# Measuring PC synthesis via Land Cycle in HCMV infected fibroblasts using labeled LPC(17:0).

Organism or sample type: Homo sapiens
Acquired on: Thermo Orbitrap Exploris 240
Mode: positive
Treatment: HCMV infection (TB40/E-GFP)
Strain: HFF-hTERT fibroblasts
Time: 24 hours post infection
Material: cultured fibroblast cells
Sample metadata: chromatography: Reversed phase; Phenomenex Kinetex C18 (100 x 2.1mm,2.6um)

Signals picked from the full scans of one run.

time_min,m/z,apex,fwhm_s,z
12.18,1372.1899,2.3e5,2,1
12.18,1367.2341,2.3e5,3,1
12.18,774.7113,1.9e5,8,1
12.18,676.6100,1.8e5,4,-
12.18,1531.3442,1.4e5,4,-
12.18,706.6490,1.3e5,3,-
12.18,988.8315,1.3e5,7,-
12.18,405.2102,8.7e4,34,-
12.18,1530.3409,8.4e4,4,-
12.18,704.6334,6.8e4,4,-
12.18,435.3215,5.9e4,11,-
12.20,680.6333,4.5e5,5,1
12.20,685.5887,2.8e5,6,1
12.20,962.8157,1.9e5,9,1
12.20,893.7556,1.7e5,10,-
12.20,551.5032,1.4e5,11,-
12.20,1023.9124,9.3e4,7,-
12.20,766.5794,8.4e4,10,-
12.20,399.3663,7.9e4,6,-
12.20,943.7712,7.0e4,6,-
12.21,1896.7420,6.2e5,4,1
12.21,712.6960,4.7e5,5,1
12.21,684.6645,4.6e5,4,1
12.21,871.7136,3.9e5,7,1
12.21,1480.3256,3.2e5,4,1
12.21,1893.7934,2.7e5,3,-
12.21,605.6229,2.3e5,9,-
12.21,1289.1364,1.9e5,3,-
12.21,1037.8495,1.8e5,4,-
12.21,698.6801,1.5e5,5,-
12.21,622.6492,1.5e5,6,-
12.21,1288.1322,1.4e5,3,-
12.21,1311.1780,1.0e5,4,-
12.21,761.5875,6.4e4,9,-
12.21,601.4859,6.1e4,7,-
12.21,209.2012,5.7e4,17,-
12.22,1250.1763,6.1e5,4,1
12.22,1351.2964,4.1e5,4,1
12.22,663.5472,3.8e5,5,1
12.22,938.8154,3.1e5,10,1
12.22,1343.2343,2.3e5,4,1
12.22,880.8464,2.1e5,4,-
12.22,715.5598,1.2e5,3,-
12.22,492.4260,7.1e4,30,-
12.24,1348.1899,2.8e5,4,1
12.24,843.7398,1.3e5,11,1
12.24,578.5221,1.3e5,11,-
12.24,527.3195,9.1e4,26,-
12.25,739.5781,2.4e5,6,1
12.25,788.7270,2.2e5,6,1
12.25,760.6956,2.0e5,5,1
12.25,1506.3413,1.8e5,4,1
12.25,745.6598,1.1e5,3,-
12.25,335.2791,7.1e4,49,-
12.27,897.7292,4.4e5,7,1
12.27,1721.4665,2.8e5,4,1
12.27,1948.7699,1.5e5,7,-
12.27,1720.4664,1.3e5,3,-
12.27,992.8630,9.1e4,7,-
12.27,1005.7868,8.3e4,3,-
12.28,1084.9256,1.7e5,12,1
12.28,396.3318,8.4e4,4,-
12.28,565.5665,7.8e4,72,-
12.29,741.5761,5.4e5,6,1
12.29,1532.3570,4.2e5,5,1
12.29,750.7115,3.8e5,8,1
12.29,577.5186,3.3e5,10,-
12.29,956.7746,3.2e5,7,-
12.29,758.5662,2.5e5,6,1
12.29,603.5343,2.3e5,11,1
12.29,1059.9128,2.1e5,7,-
12.29,1063.8656,1.8e5,6,1
12.29,287.2732,1.6e5,5,-
12.29,949.7424,1.5e5,7,1
12.29,803.5463,1.5e5,6,-
12.29,219.2107,1.1e5,7,-
12.29,531.4622,1.0e5,87,-
12.29,489.4152,8.7e4,85,-
12.29,221.1172,8.6e4,215,-
12.29,906.2575,6.9e4,14,-
12.31,1403.3281,5.8e5,4,1
12.31,1969.8335,5.7e5,3,1
12.31,1340.1627,4.6e5,5,1
12.31,651.6069,4.1e5,4,1
12.31,243.2107,3.8e5,4,-
12.31,906.8625,3.4e5,6,1
12.31,259.2419,2.8e5,5,-
12.31,682.6490,2.7e5,5,1
12.31,731.5470,2.7e5,4,1
12.31,257.2263,2.5e5,5,-
12.31,313.2888,2.5e5,3,-
12.31,735.5592,2.2e5,5,-
12.31,1020.8941,2.1e5,6,-
12.31,215.1794,2.1e5,6,-
12.31,273.2576,2.1e5,4,-
12.31,1392.1767,1.8e5,3,1
12.31,1361.2813,1.6e5,3,-
12.31,724.6596,1.6e5,5,-
12.31,1347.2504,1.4e5,5,-
12.31,229.1950,1.3e5,3,-
